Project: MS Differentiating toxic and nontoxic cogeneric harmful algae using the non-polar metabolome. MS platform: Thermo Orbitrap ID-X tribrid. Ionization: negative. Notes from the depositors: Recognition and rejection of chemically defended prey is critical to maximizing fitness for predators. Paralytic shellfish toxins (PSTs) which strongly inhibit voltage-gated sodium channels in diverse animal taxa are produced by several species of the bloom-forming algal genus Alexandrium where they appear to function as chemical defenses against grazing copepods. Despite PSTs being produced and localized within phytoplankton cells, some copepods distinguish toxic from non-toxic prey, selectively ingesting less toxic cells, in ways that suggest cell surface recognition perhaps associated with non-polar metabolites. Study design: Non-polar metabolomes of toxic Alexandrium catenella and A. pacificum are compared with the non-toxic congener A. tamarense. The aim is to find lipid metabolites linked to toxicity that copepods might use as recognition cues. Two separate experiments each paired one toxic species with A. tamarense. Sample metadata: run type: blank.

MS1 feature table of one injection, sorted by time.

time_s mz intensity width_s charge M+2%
3 482.790 6.3e4 6 - -
6 225.897 9.0e4 9 - -
6 359.973 4.8e4 10 - -
7 217.866 8.4e4 15 - -
7 349.944 6.4e4 15 - -
9 182.988 4.3e4 7 - -
11 221.843 5.6e4 7 - -
11 195.811 5.0e4 13 - -
12 197.808 7.1e4 14 - -
12 339.916 4.0e4 15 - -
13 209.834 4.9e4 14 - -
13 221.843 4.6e4 4 - -
16 172.830 1.1e5 34 - -
17 174.829 4.6e4 35 - -
18 221.843 4.5e4 21 - -
20 172.832 5.0e4 36 - -
29 182.989 6.0e4 30 - -
38 158.975 5.1e4 30 - -
41 217.866 9.3e4 2 - -
41 349.944 8.2e4 3 - -
41 159.860 9.4e4 2 - -
42 949.671 6.9e4 2 - -
42 724.506 7.4e4 3 - -
43 715.471 1.1e5 7 - -
43 939.642 1.1e5 7 1 48
43 568.907 1.0e5 7 1 59
43 290.950 1.0e5 6 - -
43 150.947 8.3e4 6 - -
43 267.926 7.4e4 6 - -
43 283.915 6.6e4 6 - -
43 664.827 6.3e4 4 - -
43 394.754 6.0e4 4 - -
43 463.897 5.5e4 2 - -
43 522.915 5.2e4 6 - -
43 341.949 5.0e4 6 - -
44 568.750 1.1e5 4 - -
44 362.844 1.1e5 6 - -
44 580.776 1.1e5 4 1 -
44 574.784 1.0e5 5 - -
44 414.812 1.0e5 3 - -
44 462.896 9.8e4 6 - -
44 184.868 9.8e4 3 - -
44 296.851 9.5e4 5 - -
44 528.793 9.2e4 5 1 -
44 514.884 8.7e4 5 - -
44 382.841 8.2e4 6 - -
44 607.869 7.4e4 6 - -
44 399.906 7.3e4 7 - -
44 486.794 6.8e4 4 - -
44 264.868 6.8e4 4 - -
44 274.896 6.3e4 5 - -
44 452.868 6.3e4 6 - -
44 682.731 6.2e4 3 - -
44 476.765 5.8e4 3 - -
44 600.834 5.7e4 5 - -
44 646.861 5.2e4 6 - -
44 495.826 5.0e4 3 - -
44 326.880 5.0e4 6 - -
44 292.800 5.0e4 4 - -
44 455.865 4.9e4 2 - -
44 499.850 4.5e4 4 - -
44 665.828 4.4e4 4 - -
44 306.880 4.2e4 6 - -
44 553.844 4.0e4 3 - -
45 276.954 1.1e5 9 - -
45 352.815 1.1e5 5 - -
45 456.768 1.0e5 4 1 -
45 403.929 1.0e5 6 - -
45 286.822 1.0e5 3 - -
45 290.817 1.0e5 5 - -
45 424.684 9.9e4 4 - -
45 227.810 9.8e4 4 - -
45 614.900 9.6e4 7 - -
45 396.751 9.4e4 4 - -
45 549.852 9.4e4 4 - -
45 336.795 9.3e4 5 - -
45 386.722 9.1e4 4 - -
45 388.719 9.1e4 4 - -
45 408.777 8.7e4 4 - -
45 376.693 8.3e4 3 - -
45 321.732 8.2e4 4 - -
45 484.797 7.8e4 4 - -
45 443.745 7.8e4 4 - -
45 569.751 7.7e4 4 - -
45 556.724 7.7e4 4 - -
45 474.768 7.5e4 4 - -
45 280.788 7.3e4 4 - -
45 158.909 7.3e4 7 - -
45 426.681 7.3e4 4 - -
45 472.614 7.3e4 4 - -
45 504.915 7.0e4 8 - -
45 654.798 6.9e4 4 1 86
45 400.745 6.8e4 3 - -
45 558.721 6.6e4 4 - -
45 482.643 6.1e4 3 - -
45 564.755 6.0e4 4 - -
45 323.730 5.7e4 4 - -
45 509.879 5.5e4 5 - -
45 416.652 5.5e4 4 - -
45 672.858 5.5e4 6 - -
45 540.913 5.5e4 6 - -
45 175.969 5.5e4 7 - -
45 608.866 5.4e4 6 - -
45 672.702 5.3e4 5 - -
45 566.847 5.0e4 5 - -
45 276.893 4.9e4 5 - -
45 292.815 4.9e4 3 - -
45 557.724 4.8e4 3 - -
45 326.766 4.7e4 3 - -
45 201.951 4.6e4 6 - -
45 404.783 4.5e4 3 - -
45 164.999 4.5e4 7 - -
45 506.852 4.5e4 4 - -
45 410.774 4.5e4 5 - -
45 474.611 4.4e4 4 - -
45 682.825 4.2e4 5 - -
45 484.640 4.2e4 3 - -
45 216.052 1.1e5 6 - -
45 492.829 1.1e5 4 - -
45 154.970 1.1e5 4 - -
45 393.901 1.0e5 4 - -
45 278.791 1.0e5 5 - -
45 328.763 9.6e4 5 - -
45 398.748 9.3e4 4 - -
45 306.823 9.2e4 4 - -
45 395.898 8.9e4 5 - -
45 575.785 8.6e4 4 - -
45 567.754 8.4e4 4 - -
45 570.747 7.6e4 4 - -
45 282.771 7.5e4 4 - -
45 576.876 7.5e4 7 - -
45 568.844 7.2e4 4 1 71
45 339.793 7.0e4 4 - -
45 151.947 7.0e4 7 - -
45 291.947 6.9e4 6 - -
45 440.747 6.7e4 4 - -
45 534.785 6.7e4 4 - -
45 578.873 6.6e4 6 - -
45 646.766 6.5e4 4 - -
45 170.944 6.2e4 5 - -
45 276.793 6.1e4 6 - -
45 636.832 6.0e4 3 - -
45 370.815 5.9e4 4 - -
45 530.884 5.9e4 5 - -
45 436.649 5.8e4 3 - -
45 626.803 5.7e4 4 - -
45 300.846 5.6e4 7 - -
45 577.876 5.3e4 6 - -
45 497.853 4.9e4 3 - -
45 662.829 4.9e4 6 - -
45 616.897 4.9e4 7 - -
45 276.961 4.6e4 8 - -
45 532.882 4.3e4 6 - -
46 494.826 1.1e5 5 - -
46 416.809 1.1e5 5 1 74
46 559.878 1.1e5 5 - -
46 448.893 1.1e5 6 - -
46 464.894 1.1e5 6 - -
46 184.868 1.0e5 3 - -
46 378.690 9.5e4 5 - -
46 552.845 9.3e4 5 - -
46 224.907 9.1e4 6 - -
46 319.735 8.4e4 4 - -
46 301.832 8.3e4 4 - -
46 324.726 7.9e4 4 - -
46 316.737 7.5e4 4 - -
46 390.716 7.3e4 4 - -
46 284.768 7.2e4 4 - -
46 507.882 7.1e4 4 - -
46 220.932 7.0e4 6 - -
46 448.736 6.4e4 3 - -
46 496.823 6.1e4 4 - -
46 422.686 6.0e4 4 - -
46 412.829 5.5e4 6 - -
46 268.923 4.9e4 7 - -
46 448.832 4.7e4 4 - -
46 152.944 1.0e5 7 - -
46 152.973 1.0e5 6 - -
46 259.863 7.9e4 5 - -
46 210.903 7.6e4 6 - -
46 405.927 7.5e4 5 - -
46 466.893 6.4e4 7 - -
46 560.718 6.3e4 4 - -
46 261.860 6.3e4 6 - -
46 159.905 5.9e4 7 - -
46 332.758 5.8e4 4 - -
46 389.877 5.4e4 6 - -
46 454.865 5.2e4 6 - -
46 388.940 4.6e4 8 - -
46 404.930 4.6e4 4 - -
46 194.897 4.2e4 6 - -
46 579.874 4.2e4 5 - -
47 476.922 1.1e5 6 - -
47 227.967 1.1e5 8 - -
47 362.940 1.1e5 6 - -
47 311.944 1.1e5 3 - -
47 503.919 1.1e5 8 - -
47 339.876 1.0e5 7 - -
47 390.934 1.0e5 8 - -
47 182.870 9.3e4 6 - -
47 235.925 8.6e4 8 - -
47 425.924 7.7e4 6 - -
47 257.900 6.8e4 6 - -
47 260.947 5.4e4 8 - -
47 167.937 4.7e4 6 - -
47 178.815 4.3e4 4 - -
47 275.960 9.4e4 9 - -
47 487.306 8.9e4 12 - -
49 949.671 8.8e4 6 1 -
49 187.083 6.7e4 7 - -
50 207.949 9.4e4 11 - -
50 170.833 1.0e5 3 - -
50 389.945 4.9e4 4 - -
51 154.869 6.4e4 5 - -
51 187.098 5.2e4 6 - -
51 241.759 4.7e4 4 - -
51 206.790 4.7e4 4 - -
51 166.833 1.1e5 6 - -
51 176.817 1.1e5 6 - -
51 174.839 7.1e4 4 - -
51 243.756 6.9e4 4 - -
51 172.842 6.7e4 4 - -
51 204.792 6.6e4 6 - -
51 239.761 6.3e4 6 - -
51 362.940 5.7e4 4 - -
52 231.885 1.1e5 4 - -
52 165.979 9.3e4 3 - -
52 277.822 7.7e4 3 - -
52 212.911 7.1e4 6 - -
52 278.908 6.9e4 6 - -
52 292.119 4.8e4 6 - -
52 156.866 4.8e4 6 - -
52 180.812 4.8e4 6 - -
52 180.813 4.6e4 6 - -
52 283.856 5.6e4 4 - -
52 203.005 4.7e4 6 - -
53 261.138 1.0e5 6 1 35
53 339.153 7.9e4 4 1 -
53 388.952 7.3e4 2 - -
53 207.790 6.6e4 4 - -
53 309.880 6.2e4 6 - -
53 209.788 5.2e4 4 - -
53 221.889 4.8e4 6 - -
53 213.889 4.7e4 3 - -
53 301.863 4.2e4 13 - -
53 169.835 1.0e5 6 - -
53 159.860 9.4e4 10 - -
53 171.831 8.3e4 4 - -
53 161.850 7.9e4 9 - -
53 385.152 7.0e4 7 - -
53 431.158 6.8e4 7 - -
53 421.129 5.8e4 7 - -
53 203.844 5.2e4 12 - -
54 246.960 7.5e4 13 - -
54 189.008 6.2e4 17 - -
54 171.947 5.1e4 6 - -
54 169.831 5.0e4 6 - -
54 365.904 5.0e4 4 - -
54 219.892 4.7e4 6 - -
54 579.221 4.6e4 8 - -
54 176.826 4.3e4 4 - -
55 211.098 8.2e4 6 - -
55 398.981 6.2e4 2 - -
55 385.954 5.8e4 7 - -
55 516.898 4.3e4 5 - -
55 360.940 4.3e4 10 1 -
56 331.122 7.3e4 4 - -
56 580.087 7.2e4 4 1 59
56 159.982 5.6e4 5 - -
56 408.007 5.4e4 6 1 -
56 307.907 4.0e4 21 - -
56 263.878 1.0e5 4 - -
56 346.007 7.6e4 5 - -
56 170.871 4.8e4 14 - -
56 356.035 4.7e4 6 - -
57 401.972 5.2e4 5 - -
57 265.876 4.1e4 3 - -
57 297.878 4.8e4 16 - -
58 402.917 7.2e4 16 - -
58 221.118 5.0e4 6 - -
58 383.920 4.6e4 7 - -
58 447.961 4.4e4 4 - -
58 381.923 4.6e4 8 - -
58 225.897 4.3e4 12 - -
59 339.916 8.3e4 13 - -
59 397.112 5.6e4 6 - -
60 261.893 4.6e4 8 - -
60 341.913 7.9e4 12 - -
60 349.944 7.1e4 10 - -
60 253.145 5.9e4 8 - -
60 165.894 5.6e4 22 - -
61 351.941 4.7e4 10 - -
61 229.921 4.4e4 12 - -
61 469.855 5.9e4 6 - -
61 321.982 5.1e4 6 - -
62 418.974 1.1e5 6 - -
62 467.858 7.2e4 7 - -
62 465.860 4.5e4 6 - -
62 265.851 4.5e4 10 - -
63 173.831 5.8e4 4 - -
63 383.982 5.4e4 6 - -
64 535.232 4.1e4 4 - -
65 180.066 4.8e4 7 - -
66 374.245 4.4e4 8 - -
67 407.169 4.1e4 7 - -
68 239.129 9.0e4 7 - -
68 171.834 8.3e4 10 - -
68 194.989 5.0e4 15 - -
69 529.258 6.9e4 8 1 -
69 423.152 7.0e4 8 - -
71 242.083 9.8e4 8 1 -
71 182.989 4.8e4 17 - -
72 546.022 8.0e4 8 - -
72 548.019 7.9e4 8 1 43
72 295.155 6.2e4 8 - -
72 510.044 5.1e4 8 - -
72 199.851 4.5e4 5 - -
73 218.989 4.7e4 21 - -
73 194.082 4.4e4 8 - -
74 263.166 7.5e4 8 - -
74 194.989 5.3e4 6 - -
74 190.928 4.0e4 24 - -
75 448.006 8.1e4 4 - -
75 456.038 7.9e4 8 - -
75 351.008 4.4e4 4 - -
75 226.979 4.1e4 16 - -
75 454.041 1.1e5 9 - -
75 462.240 8.3e4 7 1 -
75 538.063 4.8e4 11 1 77
76 448.225 6.0e4 6 - -
77 182.988 5.4e4 9 - -
77 578.032 4.0e4 17 - -
78 447.973 6.0e4 9 - -
78 276.023 5.5e4 6 - -
78 178.865 8.3e4 31 - -
78 562.956 6.9e4 6 - -
78 309.153 5.8e4 11 - -
78 208.098 4.6e4 4 - -
79 286.052 7.5e4 7 - -
79 199.851 6.5e4 4 - -
79 218.989 5.0e4 9 - -
80 180.862 9.1e4 33 - -
80 299.160 5.0e4 9 - -
80 458.001 4.8e4 9 - -
82 173.436 4.0e4 6 - -
82 199.851 7.6e4 5 - -
82 365.140 6.1e4 8 - -
84 218.989 4.8e4 6 - -
84 465.215 4.1e4 7 - -
85 384.182 1.1e5 5 1 -
85 343.156 5.0e4 8 - -
85 356.998 4.4e4 4 - -
86 395.223 8.9e4 10 1 -
86 326.754 4.9e4 34 - -
87 319.817 4.7e4 9 - -
88 323.168 6.4e4 11 - -
88 182.988 6.2e4 10 - -
88 295.170 5.9e4 7 - -
89 300.067 9.6e4 7 - -
89 199.851 1.1e5 6 - -
89 587.344 4.0e4 6 - -
90 279.164 8.0e4 10 - -
90 324.758 7.1e4 22 - -
90 592.264 6.7e4 5 - -
90 368.999 5.3e4 15 - -
90 485.025 4.7e4 18 - -
90 218.989 4.4e4 8 - -
90 612.953 1.1e5 5 - -
90 290.039 5.8e4 6 - -
91 441.127 4.8e4 11 - -
92 493.137 5.1e4 11 - -
92 339.008 4.6e4 12 - -
92 401.005 4.6e4 12 - -
92 425.149 7.1e4 10 - -
92 351.008 5.7e4 7 - -
92 333.018 4.2e4 12 - -
93 623.344 9.5e4 7 - -
93 250.847 6.3e4 26 - -
93 408.991 5.1e4 15 - -
93 195.855 4.8e4 13 - -
93 425.107 4.7e4 7 - -
93 182.988 7.0e4 6 - -
93 645.326 5.3e4 6 - -
93 383.014 4.7e4 13 - -
93 481.030 4.4e4 4 - -
93 336.993 4.3e4 21 - -
94 659.647 6.1e4 7 - -
94 197.852 5.9e4 9 - -
94 201.859 5.2e4 8 - -
94 413.270 5.1e4 7 - -
94 241.914 4.7e4 39 - -
94 313.173 4.4e4 9 - -
94 513.020 4.1e4 33 - -
94 228.994 4.1e4 18 - -
94 669.676 7.2e4 7 - -
94 312.168 6.4e4 9 - -
94 447.144 6.0e4 8 - -
95 671.674 1.0e5 7 - -
95 661.645 9.8e4 7 - -
95 673.672 7.8e4 7 - -
